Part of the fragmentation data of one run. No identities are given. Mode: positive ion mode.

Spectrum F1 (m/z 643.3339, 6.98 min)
103.076:28 145.067:18 147.050:20 147.095:17 165.028:20 266.999:48 268.977:21 269.001:33 269.978:19 282.995:35 284.351:17 285.007:100 286.008:33 287.026:17 311.024:21 313.037:26 319.172:19 325.041:22 363.198:19 407.215:22 451.261:18 641.320:22

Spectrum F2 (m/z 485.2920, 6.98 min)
102.067:11 126.069:12 142.165:12 159.083:10 163.059:11 172.096:41 177.046:10 186.108:12 187.114:10 230.934:10 232.927:9 254.102:16 268.108:10 293.134:9 293.182:10 350.161:11 391.191:10 407.190:11 432.775:12 451.237:15 482.302:10 485.287:100

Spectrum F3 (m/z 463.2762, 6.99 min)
80.949:15 97.105:17 121.062:21 132.095:15 136.087:17 162.051:14 177.102:16 186.047:17 196.085:14 215.085:14 215.126:14 244.131:17 247.147:16 276.180:14 301.047:13 315.996:17 322.090:20 350.701:14 407.210:14 451.218:19 461.361:15 463.275:100

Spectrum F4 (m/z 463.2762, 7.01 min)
109.102:10 133.094:11 163.036:12 191.109:10 200.097:9 207.067:11 216.916:12 220.882:10 230.113:9 234.151:9 239.896:11 243.126:13 258.137:10 266.197:10 271.157:12 277.089:9 291.215:10 292.236:11 336.206:9 344.086:9 419.282:11 463.279:100

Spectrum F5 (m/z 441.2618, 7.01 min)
82.943:17 93.067:17 121.065:20 122.068:18 125.022:15 126.064:16 153.091:15 156.078:15 165.933:21 172.100:20 178.991:15 186.085:23 210.134:16 212.087:24 243.126:15 331.171:21 349.283:20 353.054:17 393.976:16 438.751:23 439.247:15 441.259:100

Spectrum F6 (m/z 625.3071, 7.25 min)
477.989:7 540.008:13 622.028:100 623.030:31 625.303:5

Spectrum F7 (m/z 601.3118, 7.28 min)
103.074:100 147.048:33 147.101:52 151.085:42 165.025:18 191.073:21 266.996:22 267.995:21 268.989:21 283.030:26 285.007:43 286.014:57 287.011:27 297.046:91 298.043:19 309.046:21 319.174:23 345.187:35 407.226:20 451.247:22 539.300:22 585.175:24

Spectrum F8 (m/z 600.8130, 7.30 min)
103.079:56 147.104:64 151.085:28 164.031:31 189.091:22 191.126:30 199.103:22 243.117:30 267.004:46 269.000:29 275.145:33 283.026:25 285.008:98 286.013:47 288.008:28 297.045:100 299.039:29 303.022:28 309.046:26 319.170:27 341.068:24 407.228:22

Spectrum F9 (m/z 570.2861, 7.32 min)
87.038:16 103.075:100 104.027:16 145.067:19 147.046:25 147.102:38 164.031:22 177.117:20 186.047:16 189.096:17 191.075:33 266.998:44 268.005:21 283.029:55 285.008:55 286.013:22 297.047:68 298.042:27 300.042:17 301.148:17 309.041:24 495.276:15

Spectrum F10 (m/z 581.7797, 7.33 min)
78.005:10 103.073:41 104.080:10 129.071:15 136.998:10 147.103:17 177.038:13 191.078:10 200.100:11 266.999:23 267.998:10 276.864:10 285.010:23 287.005:10 297.046:15 298.051:13 319.174:17 359.025:10 379.154:10 451.252:9 496.285:9 581.777:100

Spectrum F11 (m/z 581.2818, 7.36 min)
87.045:9 101.061:13 103.075:35 147.047:17 173.098:19 266.998:25 275.148:20 285.008:25 297.049:17 300.044:10 309.043:18 319.171:10 341.058:10 352.195:9 359.024:15 360.225:9 407.230:17 410.694:12 424.252:9 478.105:10 565.310:9 581.279:100

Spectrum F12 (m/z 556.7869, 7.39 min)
81.071:26 103.016:24 103.074:84 147.045:51 147.103:41 172.107:19 255.100:20 266.996:46 275.148:23 283.029:19 285.010:100 286.013:29 297.047:54 298.045:27 301.045:24 309.044:46 312.324:20 327.066:19 341.071:30 359.030:39 451.243:23 539.302:26

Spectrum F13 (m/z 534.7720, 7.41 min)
103.075:100 117.092:27 129.069:25 145.067:27 147.046:58 147.103:29 189.095:25 209.070:38 254.106:25 268.979:36 275.149:31 283.028:37 284.032:30 285.009:59 286.006:40 297.046:99 298.050:28 301.054:25 309.046:31 319.176:27 345.181:26 363.201:25

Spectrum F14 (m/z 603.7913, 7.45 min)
103.076:22 104.085:6 106.077:7 133.089:16 147.102:12 151.084:7 164.104:7 173.100:10 267.003:7 285.011:19 286.015:8 288.024:8 297.047:8 298.045:6 301.167:6 306.847:6 334.888:7 343.221:8 539.296:8 559.289:8 601.306:7 603.793:100

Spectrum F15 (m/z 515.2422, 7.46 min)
82.945:8 89.062:8 103.023:8 103.076:14 186.109:9 187.068:8 223.054:7 267.001:8 268.114:10 275.141:9 285.007:20 287.007:10 297.045:33 298.048:8 298.166:8 299.042:14 305.020:7 319.171:9 389.205:9 390.998:8 407.219:15 515.238:100

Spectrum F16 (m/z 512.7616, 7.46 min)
90.065:17 103.073:33 145.074:14 147.048:19 147.100:17 177.042:15 186.106:14 232.123:13 266.998:18 275.141:15 283.032:15 285.008:39 285.041:19 286.008:18 286.998:14 297.047:100 298.041:26 300.041:14 301.036:18 301.161:15 309.046:24 395.164:14

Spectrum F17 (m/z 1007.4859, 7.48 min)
103.072:11 129.071:7 139.915:6 147.103:8 168.060:6 240.103:7 270.984:7 297.048:8 298.051:10 299.046:8 309.051:6 319.877:6 343.220:6 367.145:7 401.075:6 433.217:8 495.856:6 600.841:7 1003.548:6 1004.523:7 1005.536:6 1007.490:100

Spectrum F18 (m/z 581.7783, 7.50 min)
103.041:11 103.075:27 132.990:21 147.101:12 244.874:11 266.994:17 283.032:25 286.005:13 286.844:14 294.904:11 297.044:25 297.298:11 302.100:12 309.043:19 321.048:15 343.353:12 509.150:11 527.134:13 539.305:17 540.311:13 558.019:12 581.780:100

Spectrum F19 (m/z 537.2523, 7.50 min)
103.076:16 164.035:10 172.106:16 173.155:13 177.041:12 189.098:16 212.953:11 222.890:13 235.159:11 261.068:11 263.189:11 267.000:29 283.029:23 285.002:20 289.015:12 297.053:32 309.049:16 405.207:11 407.241:20 448.786:11 490.835:11 537.247:100

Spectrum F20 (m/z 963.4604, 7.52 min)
103.078:5 207.124:4 212.090:4 254.106:5 269.001:4 279.178:5 285.012:7 286.009:5 297.049:11 298.049:11 299.043:14 299.072:4 309.044:4 315.201:4 361.086:4 424.211:5 536.773:5 917.644:5 956.975:4 959.529:5 961.508:6 963.464:100

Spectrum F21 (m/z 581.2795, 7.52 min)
89.060:13 103.076:14 117.091:14 133.877:17 147.101:25 150.098:13 168.112:13 172.106:16 221.007:16 225.040:18 231.125:16 266.999:18 285.008:22 297.043:28 331.183:18 336.907:13 346.854:18 384.063:15 407.227:17 411.757:14 579.341:16 581.278:100

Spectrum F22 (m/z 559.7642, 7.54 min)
103.075:22 104.081:10 147.049:13 151.084:9 161.032:10 164.933:9 172.093:16 173.104:10 205.112:9 225.036:9 275.149:9 285.015:21 296.882:9 297.043:31 298.045:14 340.841:9 363.200:13 478.273:9 481.129:9 496.175:11 539.298:10 559.766:100

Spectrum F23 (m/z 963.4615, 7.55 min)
103.079:19 103.100:13 122.950:10 132.107:11 147.103:11 179.020:10 216.938:11 285.024:11 313.214:10 317.128:10 321.252:10 329.136:9 403.017:11 428.089:11 450.751:9 639.384:9 755.718:10 758.240:10 784.083:11 807.086:11 941.649:11 963.459:100

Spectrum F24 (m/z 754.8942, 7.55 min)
103.075:100 117.087:27 147.064:33 173.097:24 258.972:23 275.153:40 276.927:23 279.195:23 291.233:33 311.032:24 341.016:32 342.013:55 359.030:34 361.025:31 362.022:22 372.179:23 385.047:33 386.047:22 390.935:22 407.228:24 503.357:22 644.015:49

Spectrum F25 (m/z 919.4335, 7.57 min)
89.062:4 103.074:9 172.095:3 173.093:4 224.023:4 250.179:4 254.096:5 297.044:8 298.052:5 299.045:9 301.135:7 311.055:4 320.184:4 321.245:4 377.043:4 427.082:4 547.020:4 570.982:4 713.661:4 915.482:5 917.456:4 919.433:100

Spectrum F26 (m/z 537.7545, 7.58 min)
103.074:22 133.078:11 151.099:13 155.103:11 177.030:11 251.044:10 252.135:10 265.028:12 275.145:17 280.855:10 285.008:23 297.044:20 297.347:9 299.045:10 309.043:10 310.051:9 311.045:12 319.184:15 341.020:11 519.806:10 535.913:10 537.756:100

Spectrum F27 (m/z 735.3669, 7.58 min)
103.079:21 107.971:8 129.079:7 147.104:9 157.105:6 172.099:11 179.010:7 217.023:6 231.134:7 254.106:8 301.047:6 338.109:7 359.027:14 361.026:9 362.036:7 363.207:9 400.988:7 424.211:10 508.796:7 702.233:9 731.130:8 735.361:100

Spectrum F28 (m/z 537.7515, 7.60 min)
89.059:16 102.069:21 103.075:48 104.088:18 147.104:18 164.931:21 170.095:14 188.021:13 212.055:14 249.949:15 254.864:17 258.981:17 266.994:21 278.146:15 285.012:22 286.014:27 297.049:39 299.041:19 319.171:20 363.216:13 451.258:16 537.753:100

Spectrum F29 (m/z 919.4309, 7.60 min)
84.090:6 103.077:7 104.075:6 117.091:9 133.091:9 175.102:7 192.083:8 213.017:7 254.103:16 255.077:7 277.189:7 285.023:6 297.045:9 299.043:16 300.048:14 360.040:7 464.745:6 565.801:6 585.963:11 643.987:12 694.999:7 919.435:100

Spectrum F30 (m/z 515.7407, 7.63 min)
103.076:43 107.072:12 117.091:12 134.045:14 145.077:14 164.033:13 172.095:16 195.015:13 216.882:14 240.083:12 254.101:13 275.141:17 285.010:22 297.049:40 298.054:23 299.042:13 311.060:12 319.171:17 359.023:14 359.984:13 479.162:12 515.741:100

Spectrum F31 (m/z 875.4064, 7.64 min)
89.062:5 172.099:7 231.070:5 249.902:5 254.099:7 283.105:5 284.079:5 297.046:9 298.043:7 299.040:8 316.795:5 340.849:6 350.753:5 386.093:8 431.026:6 433.213:6 630.746:5 636.955:5 787.354:5 861.174:6 871.453:7 875.409:100

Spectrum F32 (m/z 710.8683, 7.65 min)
103.021:44 103.076:88 107.969:33 123.122:37 147.049:62 172.099:38 188.094:42 209.040:66 275.144:89 342.023:39 342.915:34 342.970:34 359.027:100 360.027:34 385.045:52 388.655:37 400.944:34 414.294:38 451.250:41 501.245:37 707.495:39 708.483:35

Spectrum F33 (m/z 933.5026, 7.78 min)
89.064:11 103.073:9 104.078:7 129.071:7 133.089:7 146.096:11 189.094:8 239.097:16 240.087:7 253.112:8 255.108:7 307.762:7 347.125:7 353.091:8 369.071:9 384.858:7 424.886:7 642.852:8 798.826:7 930.562:10 931.546:17 933.508:100

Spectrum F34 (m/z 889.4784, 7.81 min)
103.074:9 104.076:5 133.084:3 147.102:4 172.097:3 240.098:2 241.093:5 254.106:4 266.091:2 267.107:4 268.115:5 308.006:3 375.196:2 403.879:2 499.795:3 618.190:3 831.951:2 885.550:5 886.374:4 886.515:3 887.555:3 889.474:100

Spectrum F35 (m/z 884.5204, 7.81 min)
103.076:65 113.062:15 115.077:21 133.086:74 147.048:20 147.103:67 149.054:16 159.105:20 162.121:21 175.058:17 177.110:15 191.131:20 193.070:17 219.086:27 221.086:36 222.089:17 239.094:69 263.111:20 265.111:19 729.431:15 882.961:16 884.525:100

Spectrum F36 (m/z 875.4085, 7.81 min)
103.076:7 172.098:7 206.130:6 208.032:4 250.068:5 254.092:7 281.115:6 298.044:5 299.043:13 309.040:4 311.060:4 359.045:6 415.054:5 511.922:4 519.892:4 583.343:4 589.795:5 592.884:5 644.022:5 697.947:5 859.401:4 875.406:100

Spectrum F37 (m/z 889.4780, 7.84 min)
77.004:8 103.073:17 133.086:9 147.060:12 147.101:10 172.095:9 191.136:10 195.112:11 216.923:9 239.093:10 243.141:7 268.125:7 311.144:7 491.725:9 496.808:9 514.385:8 576.806:8 722.350:9 727.178:10 887.515:12 887.616:8 889.482:100

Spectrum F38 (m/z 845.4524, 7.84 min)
79.002:2 103.076:2 103.096:2 134.084:2 147.052:2 165.058:4 173.094:2 177.112:2 191.071:3 192.074:2 223.076:2 240.094:3 241.097:2 251.107:2 267.019:2 429.806:2 643.765:2 785.931:2 842.496:4 843.489:3 843.543:2 845.451:100

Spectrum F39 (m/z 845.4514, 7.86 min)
102.065:2 103.075:2 122.036:2 124.083:2 131.078:2 133.085:2 147.052:2 147.102:3 159.100:2 166.097:2 172.103:2 222.095:2 223.086:2 224.130:2 239.094:2 241.100:2 254.100:3 842.480:3 842.952:2 843.496:2 843.903:2 845.451:100

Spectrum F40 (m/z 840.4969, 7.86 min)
103.076:64 104.079:9 117.090:13 147.048:25 147.101:49 148.102:12 149.042:15 177.048:9 177.114:14 191.127:10 207.088:20 219.088:12 221.081:35 222.083:11 239.095:78 240.098:18 251.117:11 265.109:10 279.128:10 307.140:11 310.142:13 840.494:100

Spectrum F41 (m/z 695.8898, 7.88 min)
80.947:23 89.059:26 103.019:26 103.075:100 105.080:21 124.084:24 133.086:21 147.102:33 151.084:42 159.103:29 173.101:27 195.125:33 225.044:25 254.100:29 299.061:27 316.176:21 345.194:26 495.282:30 597.312:24 685.360:29 692.827:27 694.011:22

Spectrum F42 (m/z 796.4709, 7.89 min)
103.076:85 117.092:17 133.087:26 147.051:27 147.102:81 177.112:17 191.073:25 207.088:21 221.085:62 222.081:16 223.085:23 235.099:17 235.152:16 239.095:87 241.088:16 251.110:20 263.117:25 265.112:19 307.144:16 351.164:20 794.892:22 796.466:100

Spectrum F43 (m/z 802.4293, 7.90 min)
103.025:2 103.076:3 146.075:2 147.103:3 149.055:2 172.101:2 177.112:2 191.147:3 223.083:2 225.880:3 240.087:2 254.110:2 297.185:2 298.977:2 300.057:2 415.043:2 485.107:2 549.896:3 719.595:2 747.280:2 799.474:3 802.429:100

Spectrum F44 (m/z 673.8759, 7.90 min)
103.076:90 118.093:26 133.083:23 147.049:32 147.101:100 151.086:29 159.103:26 173.098:38 177.118:23 191.134:20 207.036:18 225.043:60 281.053:20 299.058:22 300.059:18 346.191:22 373.142:19 641.325:27 671.286:44 671.822:19 672.292:27 673.871:21

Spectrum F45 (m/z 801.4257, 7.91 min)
89.060:2 103.076:2 107.965:2 147.099:2 177.119:1 203.128:2 216.912:2 239.099:3 243.091:2 255.083:2 264.129:2 265.144:2 277.159:2 340.933:2 381.954:2 401.012:2 459.245:2 734.057:2 797.476:2 798.463:2 799.475:3 801.426:100

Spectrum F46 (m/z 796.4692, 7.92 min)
89.060:13 103.077:78 115.076:15 117.088:21 147.103:75 159.099:20 161.106:12 191.072:24 193.076:13 221.083:49 235.100:11 239.095:100 240.093:41 241.095:23 251.110:20 254.101:11 261.131:11 263.118:16 265.112:17 309.132:15 385.230:10 796.475:71

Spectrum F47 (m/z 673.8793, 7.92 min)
89.060:22 103.075:100 133.089:23 147.045:46 147.101:22 148.105:30 151.084:31 169.036:32 173.099:21 195.108:28 207.033:28 221.122:20 225.045:25 243.113:24 295.079:25 299.058:34 359.025:31 362.031:28 406.212:21 495.289:25 565.328:20 671.292:28

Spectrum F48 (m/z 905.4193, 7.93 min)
103.021:9 103.073:14 124.083:6 151.081:6 208.096:7 224.023:7 281.045:10 282.051:10 300.062:14 301.063:9 468.245:8 500.827:9 552.917:6 553.904:9 724.944:7 788.364:8 794.281:6 812.120:7 901.477:7 902.468:8 903.499:9 905.418:100

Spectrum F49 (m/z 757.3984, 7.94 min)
102.075:1 103.075:2 107.969:1 145.072:1 147.051:2 147.100:3 173.095:1 221.082:2 235.095:1 237.092:1 240.098:2 241.086:1 273.178:1 305.159:1 552.866:1 644.011:1 715.372:1 744.359:1 753.697:1 754.440:2 755.446:2 757.401:100

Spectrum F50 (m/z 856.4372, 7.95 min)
103.076:11 117.093:6 133.085:8 147.102:5 148.044:4 177.112:5 219.941:4 281.052:39 282.056:17 283.050:7 284.055:4 299.062:100 300.063:42 301.061:16 302.059:5 303.054:5 323.093:8 325.070:5 852.949:7 856.437:22

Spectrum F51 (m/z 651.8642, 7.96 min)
103.075:100 129.071:24 140.096:16 145.068:31 147.047:19 147.102:35 149.044:22 151.080:23 172.095:17 173.099:34 189.096:16 193.065:17 207.033:19 225.041:43 264.104:16 299.066:35 301.166:15 311.099:18 372.063:17 451.252:22 477.259:20 641.334:16

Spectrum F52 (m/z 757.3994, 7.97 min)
89.061:3 103.075:5 104.081:2 133.020:3 133.091:4 171.113:4 184.893:3 193.056:3 221.001:2 241.094:3 287.002:3 467.801:3 551.399:3 644.021:4 671.259:3 671.458:3 672.076:3 714.011:3 751.307:3 754.437:3 755.777:3 757.399:100

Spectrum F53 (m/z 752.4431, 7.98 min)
103.076:100 133.087:39 147.046:21 147.102:29 154.092:14 164.928:15 177.110:14 191.078:21 207.085:19 219.092:18 221.086:27 222.082:22 239.096:71 240.095:26 241.094:32 254.107:16 295.091:13 309.159:15 495.283:18 750.368:24 750.858:18 752.447:49

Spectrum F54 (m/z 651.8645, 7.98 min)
103.077:54 104.079:49 129.071:63 147.046:65 147.103:100 173.100:57 181.066:50 186.106:32 189.092:46 191.133:50 207.028:39 225.039:56 226.044:35 233.118:34 282.139:32 311.099:43 312.096:34 372.064:53 433.246:33 477.249:41 481.153:40 651.861:33

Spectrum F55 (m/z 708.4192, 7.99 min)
103.076:74 117.091:13 133.086:19 147.046:44 147.102:57 159.101:15 163.061:20 177.040:11 191.072:20 207.090:22 219.087:18 221.084:45 235.098:14 239.095:100 240.096:27 251.112:17 252.127:11 263.114:11 265.111:12 307.142:15 706.345:11 708.421:66

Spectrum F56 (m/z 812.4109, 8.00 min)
103.075:13 133.087:7 147.046:6 147.102:14 177.112:6 235.154:5 281.051:41 282.052:11 283.049:10 299.062:100 300.061:22 301.060:16 369.107:5 812.412:22

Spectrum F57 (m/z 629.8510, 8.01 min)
103.076:100 117.092:24 129.071:41 133.018:30 133.090:33 145.069:25 147.047:51 147.102:61 151.087:54 177.038:20 189.095:36 195.112:21 227.021:28 251.053:22 263.123:23 299.068:22 300.068:27 312.094:20 345.186:26 481.173:30 539.310:29 597.316:28

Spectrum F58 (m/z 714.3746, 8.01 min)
89.062:3 103.075:5 117.097:3 124.088:3 129.073:3 133.082:4 145.065:2 147.053:4 147.103:6 173.108:4 191.070:4 195.051:3 235.103:3 250.078:3 253.162:3 257.141:3 285.012:3 293.891:3 346.095:3 657.269:2 711.521:2 714.378:100

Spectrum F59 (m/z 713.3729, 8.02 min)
95.088:2 103.075:4 124.083:3 147.011:2 147.107:2 186.119:2 205.106:2 223.080:3 240.099:4 254.099:2 265.961:2 319.162:2 333.209:3 359.230:2 361.029:2 394.876:2 395.046:2 407.231:2 413.259:2 672.427:3 711.430:2 713.376:100

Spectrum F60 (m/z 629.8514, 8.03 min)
86.065:26 103.076:100 104.079:27 117.094:27 128.951:34 133.084:31 147.047:57 147.105:44 151.085:43 173.096:37 191.075:27 191.125:25 217.134:28 223.883:34 225.043:27 299.061:25 324.123:27 342.156:31 359.030:30 360.037:38 363.197:32 407.223:37

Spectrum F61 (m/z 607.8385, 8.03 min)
103.075:100 147.046:30 147.102:44 167.061:19 173.093:21 189.096:22 191.070:23 191.128:30 207.034:22 225.040:38 226.049:22 251.057:21 281.049:35 297.192:20 299.059:33 373.235:25 389.217:18 407.224:26 433.240:23 477.263:18 481.171:23 583.334:18

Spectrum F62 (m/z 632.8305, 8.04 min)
103.075:45 118.083:12 147.048:27 147.103:27 148.103:14 151.083:11 191.128:10 195.113:11 301.133:14 341.018:9 351.248:12 359.035:11 360.026:10 371.063:14 373.233:11 384.065:10 445.196:10 451.248:18 583.316:9 611.285:9 630.557:12 632.831:100

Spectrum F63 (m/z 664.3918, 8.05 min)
103.075:80 104.080:15 133.088:10 147.049:21 147.101:33 159.103:16 177.109:9 181.070:10 191.073:18 207.087:12 221.086:39 222.087:22 223.081:19 239.096:100 240.097:31 251.111:26 263.112:13 557.336:12 622.033:10 662.313:46 662.817:30 664.392:48

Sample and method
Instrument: maXis
This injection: run type: blank; method: C18 reversed phase, positive mode, LC-MS/MS, maXis Impact
Title: Swab background analysis of catchall buccal swabs
